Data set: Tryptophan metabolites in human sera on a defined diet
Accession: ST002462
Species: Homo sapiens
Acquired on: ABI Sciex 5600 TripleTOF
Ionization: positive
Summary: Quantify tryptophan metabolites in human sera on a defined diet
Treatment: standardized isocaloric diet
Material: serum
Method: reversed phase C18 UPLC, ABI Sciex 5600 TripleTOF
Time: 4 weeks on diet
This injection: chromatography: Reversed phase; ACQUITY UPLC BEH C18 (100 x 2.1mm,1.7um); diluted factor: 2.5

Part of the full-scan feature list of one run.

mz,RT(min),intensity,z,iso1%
358.150,9.89,3.6e2,-,-
139.125,9.89,3.5e2,-,-
343.191,9.89,2.3e2,-,-
121.111,9.89,1.9e2,-,-
229.100,9.89,1.6e2,-,-
138.991,9.89,1.4e2,-,-
110.970,9.89,1.4e2,-,-
171.167,9.89,1.3e2,-,-
140.986,9.89,9.2e1,-,-
197.134,9.89,5.5e1,-,-
197.175,9.93,4.0e2,-,-
281.170,9.93,3.8e2,-,-
373.232,9.93,2.8e2,-,-
172.993,9.93,8.8e1,-,-
171.160,9.93,8.7e1,-,-
248.190,9.97,7.2e2,-,-
226.204,9.97,4.8e2,-,-
441.300,9.97,3.8e2,-,-
269.204,9.97,1.8e2,-,-
123.109,9.97,1.3e2,-,-
105.080,9.97,7.4e1,-,-
200.095,9.97,6.9e1,-,-
153.106,10.01,5.0e2,-,-
157.137,10.01,4.0e2,-,-
135.093,10.01,3.0e2,-,-
107.094,10.01,2.0e2,-,-
183.121,10.01,8.9e1,-,-
309.260,10.01,8.0e1,-,-
153.142,10.04,6.9e2,-,-
285.250,10.04,6.7e2,-,-
223.193,10.04,5.4e2,-,-
135.129,10.04,4.7e2,-,-
355.214,10.04,4.0e2,-,-
315.216,10.04,3.7e2,-,-
312.121,10.04,2.7e2,-,-
167.124,10.04,2.2e2,-,-
181.141,10.04,2.1e2,-,-
163.126,10.04,2.0e2,-,-
274.123,10.04,1.9e2,-,-
250.204,10.04,1.8e2,-,-
158.018,10.04,1.6e2,-,-
341.197,10.04,1.6e2,-,-
111.089,10.04,1.3e2,-,-
414.321,10.04,1.3e2,-,-
330.303,10.04,1.2e2,-,-
103.964,10.04,1.1e2,-,-
144.078,10.04,1.1e2,-,-
211.116,10.04,9.0e1,-,-
145.063,10.04,7.8e1,-,-
199.131,10.04,7.0e1,-,-
131.130,10.04,6.4e1,-,-
69.049,10.08,2.2e2,-,-
222.169,10.08,1.6e2,-,-
141.002,10.08,1.4e2,-,-
275.195,10.08,1.4e2,-,-
74.065,10.08,1.0e2,-,-
297.202,10.08,8.0e1,-,-
172.010,10.08,6.9e1,-,-
75.951,10.08,4.7e1,-,-
261.162,10.12,3.8e2,-,-
209.137,10.12,3.6e2,-,-
277.172,10.12,2.7e2,-,-
333.183,10.12,2.7e2,-,-
150.142,10.12,2.4e2,-,-
203.074,10.12,2.1e2,-,-
336.171,10.12,2.0e2,-,-
123.066,10.12,1.9e2,-,-
221.178,10.12,1.8e2,-,-
123.129,10.12,1.8e2,-,-
128.982,10.12,1.5e2,-,-
157.982,10.12,1.4e2,-,-
141.106,10.12,1.4e2,-,-
171.099,10.12,1.4e2,-,-
188.075,10.12,1.4e2,-,-
353.206,10.12,1.3e2,-,-
110.069,10.12,1.2e2,-,-
367.342,10.12,1.1e2,-,-
108.970,10.12,7.1e1,-,-
173.095,10.16,4.7e2,-,-
234.117,10.16,1.6e2,-,-
212.187,10.16,1.3e2,-,-
342.138,10.16,7.0e1,-,-
85.001,10.16,6.9e1,-,-
224.094,10.16,6.5e1,-,-
79.004,10.16,5.3e1,-,-
340.212,10.20,6.1e2,-,-
145.943,10.20,6.0e2,-,-
122.107,10.20,5.6e2,-,-
267.152,10.20,5.5e2,-,-
113.972,10.20,5.0e2,-,-
115.974,10.20,5.0e2,-,-
141.971,10.20,4.7e2,-,-
477.360,10.20,4.6e2,-,-
351.273,10.20,4.4e2,-,-
100.964,10.20,4.2e2,-,-
355.253,10.20,4.1e2,-,-
149.037,10.20,4.0e2,-,-
172.150,10.20,3.8e2,-,-
97.963,10.20,3.4e2,-,-
393.348,10.20,3.3e2,-,-
